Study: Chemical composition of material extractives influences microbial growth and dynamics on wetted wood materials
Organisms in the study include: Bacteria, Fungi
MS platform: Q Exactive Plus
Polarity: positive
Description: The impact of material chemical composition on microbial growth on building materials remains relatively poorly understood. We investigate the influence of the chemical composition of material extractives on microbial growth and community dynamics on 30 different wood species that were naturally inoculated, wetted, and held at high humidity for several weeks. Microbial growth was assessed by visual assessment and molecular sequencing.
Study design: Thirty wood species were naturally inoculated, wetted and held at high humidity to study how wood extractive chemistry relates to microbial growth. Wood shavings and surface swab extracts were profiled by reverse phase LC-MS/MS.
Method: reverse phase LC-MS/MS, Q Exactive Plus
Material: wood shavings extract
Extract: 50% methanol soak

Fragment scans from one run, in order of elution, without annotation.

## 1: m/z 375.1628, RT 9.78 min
345.1483:98 339.1381:99 327.1360:126 313.1212:155 289.0853:543 261.0905:108 203.0702:247 191.0706:97 189.0912:121 189.0548:88 161.0595:62 157.0648:62 153.0549:110 152.0421:62 151.0388:933 149.0594:109 149.0233:60 138.0632:101 137.0595:999 135.0441:102 131.0490:234 81.0334:309

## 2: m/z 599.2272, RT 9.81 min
223.0753:46 217.0852:44 203.0701:20 189.0907:102 188.0784:56 187.0751:999 177.0542:21 176.0788:22 175.0752:454 157.0646:20 137.0596:98

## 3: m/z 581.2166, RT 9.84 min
303.0858:72 293.0806:91 291.0651:68 279.0621:999 263.0707:73 259.0959:283 257.0799:311 241.1225:69 241.0862:129 239.0697:85 223.0742:81 222.9998:96 217.0859:116 213.0916:90 189.0906:420 187.0748:872 177.0549:104 175.0748:679 163.0387:203 151.0387:210 137.0598:615 97.0282:68

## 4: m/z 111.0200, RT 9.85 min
93.0700:349 89.0018:306 77.9988:465 72.9371:360 70.0125:452 69.0696:999

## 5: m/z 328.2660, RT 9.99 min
311.0902:76 300.0939:76 299.0926:79 287.0912:175 286.2185:193 251.0700:77 247.0750:84 241.0862:106 237.0904:182 225.0910:77 209.0594:172 191.0335:480 175.0748:70 165.0543:101 163.0749:151 163.0386:111 137.0593:499 133.0644:95 117.0727:146 98.9840:416 93.0362:105 75.0259:999

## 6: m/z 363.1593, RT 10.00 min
333.1466:55 327.1348:79 315.1378:45 312.1136:46 307.0605:104 303.1017:54 289.0849:56 287.0907:999 277.0855:132 261.0909:48 249.0912:48 241.0854:275 227.0702:49 223.0752:117 195.0798:84 191.0337:151 163.0754:50 163.0386:295 137.0596:321 133.0284:58 95.0490:50 88.0755:53

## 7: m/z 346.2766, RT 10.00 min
313.1055:47 305.2327:37 304.2297:262 287.2214:64 287.0909:263 286.2191:634 242.2297:51 241.0848:64 230.2117:36 226.2172:34 225.0911:34 213.0915:34 191.0336:264 163.0752:35 163.0384:61 151.0388:52 137.0596:116 117.0728:170 93.0365:99 89.0417:53 76.0255:29 75.0260:999

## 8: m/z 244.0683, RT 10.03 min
244.0683:374 226.0935:155 226.0580:304 225.0898:463 225.0544:976 210.0671:144 202.0576:222 201.0544:835 199.0387:480 198.0628:302 197.0959:115 197.0594:999 188.0421:136 187.0387:636 184.0472:253 183.0438:964 173.0596:152 169.0645:319 159.0439:113 155.0489:179 133.0282:144 105.0334:107

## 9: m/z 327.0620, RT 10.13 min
295.0585:538 286.2208:94 267.0638:88 254.0822:80 239.0707:274 223.0750:90 201.0548:152 163.0751:621 163.0387:75 151.0755:74 149.0232:66 137.0595:999 135.0808:125 133.0647:336 117.0727:82 98.9841:877 90.0045:53 75.0260:904

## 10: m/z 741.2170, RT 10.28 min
201.0543:72 189.0543:32 162.0624:37 161.0594:718 151.0388:32 135.0437:23 132.0522:45 131.0489:999 103.0541:249

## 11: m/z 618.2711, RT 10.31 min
293.0810:88 241.0864:57 225.0908:151 223.0758:57 217.0853:85 201.0908:41 189.0907:230 188.0785:64 187.0750:999 175.0751:581 157.0651:34 137.0592:118 131.0488:36

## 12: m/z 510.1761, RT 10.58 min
395.8407:31 313.7047:26 285.2534:27 275.0910:39 257.0805:452 255.0633:30 234.0014:25 223.0773:27 211.0744:32 202.0584:30 201.0542:999 189.0180:673 187.0387:38 183.1852:22 173.0595:327 161.0590:43 131.0489:101 105.1446:26

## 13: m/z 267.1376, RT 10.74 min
267.1371:224 227.0699:999 212.0795:37 211.0752:648 209.0593:87 181.0656:22 149.0593:180 109.1010:21 105.0334:36 98.9841:373 81.0700:22 59.0492:23

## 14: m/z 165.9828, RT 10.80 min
162.9151:29 149.0236:261 148.0869:45 147.0441:49 142.9667:445 141.0370:35 135.0444:37 125.9639:71 124.9561:454 111.0205:129 107.0485:37 88.9464:33 84.9595:174 84.9375:59 83.9292:42 73.0647:999 71.9043:33 59.0492:432

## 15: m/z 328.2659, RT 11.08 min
304.2294:52 287.2237:25 286.2190:168 283.0975:20 273.0396:28 265.0857:79 255.0280:52 247.0750:54 242.2301:23 241.0854:207 227.0335:303 223.0752:104 195.0810:24 117.0728:137 98.9841:29 93.0365:64 89.0415:32 76.0255:25 75.0260:999

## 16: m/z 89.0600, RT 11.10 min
72.0807:582 72.0443:794 70.0649:999 66.0197:345 61.0285:504 59.0001:296

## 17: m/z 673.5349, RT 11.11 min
328.2656:64 304.2305:97 286.2187:226 117.0728:327 93.0365:57 89.0415:49 75.0260:999

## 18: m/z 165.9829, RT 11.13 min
149.0235:413 143.9681:51 142.9666:473 125.9641:124 125.0818:49 124.9561:450 124.0865:61 111.0204:117 95.0482:45 84.9376:53 73.0647:999 70.0880:45 69.0882:52 59.0493:473

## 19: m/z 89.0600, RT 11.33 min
72.0807:407 72.0443:999 70.0649:627 61.0284:372

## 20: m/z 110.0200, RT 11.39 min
87.0170:179 87.0039:884 77.9985:999 72.9369:634 67.0543:239

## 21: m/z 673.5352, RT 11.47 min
360.2383:21 328.2660:106 304.2293:96 286.2190:220 117.0729:318 93.0365:74 89.0418:44 76.0255:31 75.0260:999

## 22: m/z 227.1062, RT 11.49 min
227.1063:136 211.0736:36 199.0751:37 187.2250:38 186.2213:999 185.0600:75 181.0999:37 181.0494:71 167.0706:62 155.0695:38 145.9542:219 143.9586:217 119.9751:51 117.9794:165 116.9519:51 115.9637:47 114.9559:38 101.9647:233 99.9692:317 98.9611:67 71.0853:43 57.0699:74

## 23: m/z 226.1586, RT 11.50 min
226.1586:999 211.0748:43 194.7851:9 186.2213:106 181.0492:13 161.9692:18 157.0644:10 147.0441:8 143.9587:122 140.0464:9 139.9877:37 133.0281:14 129.9789:9 129.0298:8 117.9796:60 115.9639:34 114.9558:35 99.9690:157 98.9612:35 67.0761:7 57.0700:7 50.0644:7

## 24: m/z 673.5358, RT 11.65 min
360.2403:21 328.2657:92 304.2301:100 286.2190:193 117.0728:347 93.0364:71 89.0417:30 75.0260:999

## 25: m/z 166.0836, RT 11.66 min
166.0836:999 149.0236:418 142.9670:223 127.1093:55 124.9560:229 111.0204:110 106.0257:63 81.9362:49 73.0647:791 59.0492:280

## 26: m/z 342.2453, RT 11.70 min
301.1399:337 163.0752:48 154.0164:45 152.1999:41 137.0597:265 117.0729:110 75.0259:999

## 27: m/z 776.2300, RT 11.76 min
620.2961:74 393.7716:79 359.0273:282 355.0686:999 341.0183:454 299.0630:273 285.0095:580 281.0500:749 268.9781:260 225.0428:290 223.0629:666 221.0842:95 149.0446:478 104.1078:53 91.0574:103 79.9103:57 75.0260:62 73.0467:924

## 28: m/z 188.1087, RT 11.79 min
188.1078:92 173.0846:155 171.0743:48 169.0958:72 147.9311:79 146.9793:41 145.0588:318 106.9044:94 105.9538:62 77.0219:45 75.0260:385 69.0447:999 50.0247:32

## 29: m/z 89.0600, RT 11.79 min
72.0805:232 72.0443:809 70.0650:999 61.0283:196

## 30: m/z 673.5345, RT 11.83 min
328.2658:104 304.2290:80 286.2190:206 117.0728:312 93.0365:65 89.0415:33 76.0254:22 75.0260:999

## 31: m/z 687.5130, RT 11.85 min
605.3530:26 436.2009:26 328.2671:92 304.2282:45 291.1186:28 286.2195:115 274.6965:22 235.9190:21 230.2148:21 226.1805:45 165.0935:24 117.0729:408 93.0365:43 89.0414:21 75.0260:999

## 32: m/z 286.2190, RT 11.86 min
286.2192:725 267.0287:76 242.2292:350 122.1453:53 118.1256:54 118.0310:64 97.9264:48 93.0366:56 80.0430:40 75.0260:999 69.0699:50

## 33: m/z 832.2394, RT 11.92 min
630.8063:50 490.7660:56 359.0284:90 356.0717:74 355.0691:636 344.9748:56 341.0166:91 299.0619:470 286.0103:51 285.0085:433 281.0502:825 268.9778:102 239.0947:214 227.0237:62 225.0431:254 222.0842:75 221.0837:999 197.9424:59 163.9909:45 149.0447:668 89.9685:45 73.0467:719

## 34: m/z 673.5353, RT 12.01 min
328.2657:90 304.2295:88 286.2188:206 117.0728:337 93.0364:57 89.0415:30 75.0259:999

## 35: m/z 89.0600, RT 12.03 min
72.0442:772 70.0650:999

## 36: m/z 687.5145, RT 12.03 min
328.2667:62 304.2303:35 286.2188:110 226.1803:81 117.0728:314 93.0365:34 89.0418:29 76.0254:30 75.0259:999

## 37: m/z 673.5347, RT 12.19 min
328.2649:79 304.2292:86 286.2188:208 117.0728:311 93.0366:57 89.0417:32 75.0260:999

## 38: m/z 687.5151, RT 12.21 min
355.0679:31 328.2656:53 304.2302:62 286.2198:105 256.2094:27 226.1797:80 223.0633:35 117.0729:340 93.0363:51 89.0415:24 75.0260:999

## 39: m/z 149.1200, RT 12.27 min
121.0282:140 74.8934:24 73.0647:999 69.0903:25 59.0493:478

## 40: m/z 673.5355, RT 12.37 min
328.2651:95 304.2293:87 286.2192:184 117.0728:340 93.0365:64 89.0415:33 76.0255:24 75.0260:999

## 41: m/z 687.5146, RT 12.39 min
360.2362:22 328.2650:63 304.2305:64 286.2190:126 256.2098:20 226.1802:103 183.1748:25 117.0729:360 93.0365:34 89.0414:24 76.0254:20 75.0260:999

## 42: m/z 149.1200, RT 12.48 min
121.0280:93 105.0332:27 86.0353:22 79.8856:22 74.0680:30 73.0647:999 59.0493:594

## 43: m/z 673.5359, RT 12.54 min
328.2657:103 304.2298:93 287.2230:22 286.2191:207 117.0728:294 93.0367:66 89.0416:41 76.0255:20 75.0260:999

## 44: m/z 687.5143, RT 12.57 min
328.2660:34 304.2290:83 286.2181:132 226.1797:104 183.1747:22 117.0728:381 93.0364:76 75.0259:999

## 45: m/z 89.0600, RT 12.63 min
72.0805:662 72.0442:817 70.0650:999

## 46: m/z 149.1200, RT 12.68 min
146.1089:37 121.0286:74 105.0335:29 73.0647:999 64.9147:28 62.9392:25 59.0493:549

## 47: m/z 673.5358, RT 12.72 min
328.2650:84 304.2299:89 286.2190:188 117.0727:305 93.0365:71 89.0414:39 76.0255:21 75.0259:999

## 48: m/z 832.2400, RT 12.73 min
415.0385:31 359.0280:96 356.0711:90 355.0688:683 344.9766:93 341.0173:210 300.0616:72 299.0614:329 285.0091:383 282.0518:98 281.0507:765 268.9782:231 239.0947:240 227.0219:62 225.0419:283 222.0852:97 221.0839:999 209.0118:78 167.0553:96 149.0447:624 91.0571:86 73.0467:793

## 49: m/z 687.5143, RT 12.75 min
328.2641:70 304.2305:26 286.2195:140 256.2097:23 226.1801:88 183.1748:25 117.0727:366 93.0364:55 75.0260:999 73.0467:22

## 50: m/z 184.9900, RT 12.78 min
169.0787:70 168.1014:21 167.0995:999 143.0633:421 75.0259:158 69.0446:165

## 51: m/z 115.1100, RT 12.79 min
79.0538:105 75.0259:999 74.0961:141 71.0686:78 63.0535:74

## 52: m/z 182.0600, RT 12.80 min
182.0575:999 141.9837:70 141.9588:59 139.9876:87 127.0151:59 113.9636:174 98.9837:117 98.9610:79 82.0305:37 68.9035:45 63.9461:40

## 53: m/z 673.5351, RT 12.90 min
328.2658:84 304.2297:90 286.2191:208 117.0729:323 93.0366:69 89.0416:37 75.0260:999

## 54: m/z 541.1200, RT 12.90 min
541.1202:999 419.0333:212 418.0336:88 348.9711:176 347.9728:120 346.9737:168 345.0135:104 343.0160:81 303.0571:277 302.0596:302 301.0594:511 300.0628:155 299.0622:140 285.0471:459 284.0492:487 283.0486:891 282.0514:300 281.0509:247 223.0821:132 151.0413:349 150.0453:155 149.0448:472

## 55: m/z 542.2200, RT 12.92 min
421.0324:84 420.0348:268 419.0347:223 349.9724:177 348.9707:211 347.9743:185 330.9611:75 304.0577:211 303.0571:365 302.0596:607 301.0591:565 300.0616:201 286.0467:356 285.0460:842 284.0490:999 283.0482:870 282.0517:292 281.0513:152 223.0827:74 151.0411:574 150.0454:198 149.0447:412

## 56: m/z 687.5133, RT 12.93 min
328.2656:92 304.2290:77 286.2202:155 276.1240:23 226.1806:128 224.9044:22 183.1730:30 140.9323:21 117.0731:316 93.0363:46 76.0295:21 75.0260:999

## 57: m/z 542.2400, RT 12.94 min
349.9742:98 348.9710:77 347.9758:94 345.0139:78 304.0584:116 303.0561:368 302.0596:558 301.0592:462 286.0480:396 285.0459:757 284.0489:942 283.0479:999 282.0513:323 281.0509:219 224.0824:84 223.0814:84 152.0426:88 151.0415:829 150.0442:369 149.0447:704 75.0436:266 73.0467:480

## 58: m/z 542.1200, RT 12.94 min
542.1204:999 420.0334:108 419.0335:54 349.9730:50 348.9686:60 347.9740:55 304.0569:43 303.0568:140 302.0593:163 301.0588:156 300.0625:51 286.0482:101 285.0468:211 284.0489:265 283.0487:254 282.0503:107 281.0514:41 223.0818:39 152.0420:40 151.0412:144 150.0450:70 149.0447:123

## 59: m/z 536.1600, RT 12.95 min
415.0365:42 359.0280:35 344.9755:124 341.0167:79 326.9647:91 300.0616:51 299.0612:459 283.0295:23 282.0508:106 281.0505:999 239.0947:25 225.0425:41 223.0632:87 221.0840:154 167.0552:55 150.0446:27 149.0446:644 147.0653:32 73.0467:217

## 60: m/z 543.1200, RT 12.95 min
543.1182:999 421.0337:27 305.0570:18 304.0584:27 303.0573:86 302.0568:22 301.0602:35 286.0470:61 285.0468:126 284.0493:68 283.0477:108 223.0810:18 151.0418:73 149.0456:29

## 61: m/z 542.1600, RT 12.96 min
420.0318:249 419.0326:219 349.9710:127 348.9711:291 347.9732:229 346.9724:106 304.0583:224 303.0563:527 302.0586:620 301.0591:497 300.0631:215 286.0479:378 285.0462:808 284.0486:999 283.0482:861 282.0500:324 281.0513:127 223.0817:136 152.0432:178 151.0410:577 150.0447:226 149.0444:418

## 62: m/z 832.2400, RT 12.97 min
400.9852:34 359.0287:118 356.0700:122 355.0688:689 344.9755:97 341.0169:252 300.0620:35 299.0602:371 286.0110:41 285.0087:491 282.0508:84 281.0507:810 268.9777:206 239.0940:234 225.0423:260 222.0853:111 221.0842:999 167.0554:39 163.0602:38 149.0447:696 91.0567:63 73.0467:797

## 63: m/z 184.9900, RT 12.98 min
169.0791:62 168.1024:22 167.0997:999 143.0634:506 99.9694:20 75.0261:171 69.0448:138
